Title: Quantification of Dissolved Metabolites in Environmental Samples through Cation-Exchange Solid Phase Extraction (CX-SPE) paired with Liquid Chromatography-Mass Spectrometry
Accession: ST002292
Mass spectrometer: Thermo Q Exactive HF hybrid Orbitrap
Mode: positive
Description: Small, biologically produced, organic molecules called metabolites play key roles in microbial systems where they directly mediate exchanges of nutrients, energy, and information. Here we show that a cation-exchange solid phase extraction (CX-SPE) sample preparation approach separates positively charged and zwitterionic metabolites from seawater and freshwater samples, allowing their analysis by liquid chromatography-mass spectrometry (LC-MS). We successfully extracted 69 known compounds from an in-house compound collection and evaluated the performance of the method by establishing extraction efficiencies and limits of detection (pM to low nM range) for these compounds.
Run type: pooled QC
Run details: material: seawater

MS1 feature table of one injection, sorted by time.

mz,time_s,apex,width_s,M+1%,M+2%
249.123,433,3.2e4,98,-,-
399.347,433,2.0e4,14,-,-
318.300,433,1.9e4,29,-,-
180.113,433,1.8e4,4,-,-
416.215,433,1.7e4,6,-,-
139.018,433,1.6e4,14,-,-
338.160,434,5.7e4,12,-,-
128.071,434,5.3e4,43,-,-
435.106,434,5.2e4,12,-,-
326.056,434,2.3e4,7,-,-
100.087,434,2.2e4,27,-,-
181.109,434,2.0e4,9,-,-
157.170,434,1.5e4,23,-,-
140.034,435,4.9e4,21,-,-
85.051,435,1.9e4,22,-,-
354.337,436,2.7e4,7,-,-
406.056,436,1.6e4,18,-,-
103.956,436,1.5e4,5,-,-
126.077,437,4.8e4,15,-,-
145.076,437,2.9e4,92,-,-
98.060,437,2.7e4,28,-,-
155.082,437,2.0e4,43,-,-
89.108,437,1.6e4,4,-,-
217.107,437,1.6e4,7,-,-
112.062,438,4.5e4,19,-,-
140.118,438,2.3e4,22,-,-
120.081,438,1.9e4,21,-,-
302.138,439,2.1e4,27,-,-
216.124,439,1.7e4,10,-,-
464.993,440,3.5e4,70,-,-
323.138,440,3.2e4,8,-,-
261.160,440,2.2e4,13,-,-
100.040,440,2.0e4,15,-,-
158.096,440,1.9e4,13,-,-
189.066,440,1.9e4,15,-,-
151.032,440,1.7e4,17,-,-
161.096,440,1.6e4,7,-,-
170.104,441,1.0e5,11,-,-
276.108,441,6.6e4,41,-,-
291.112,441,4.4e4,10,-,-
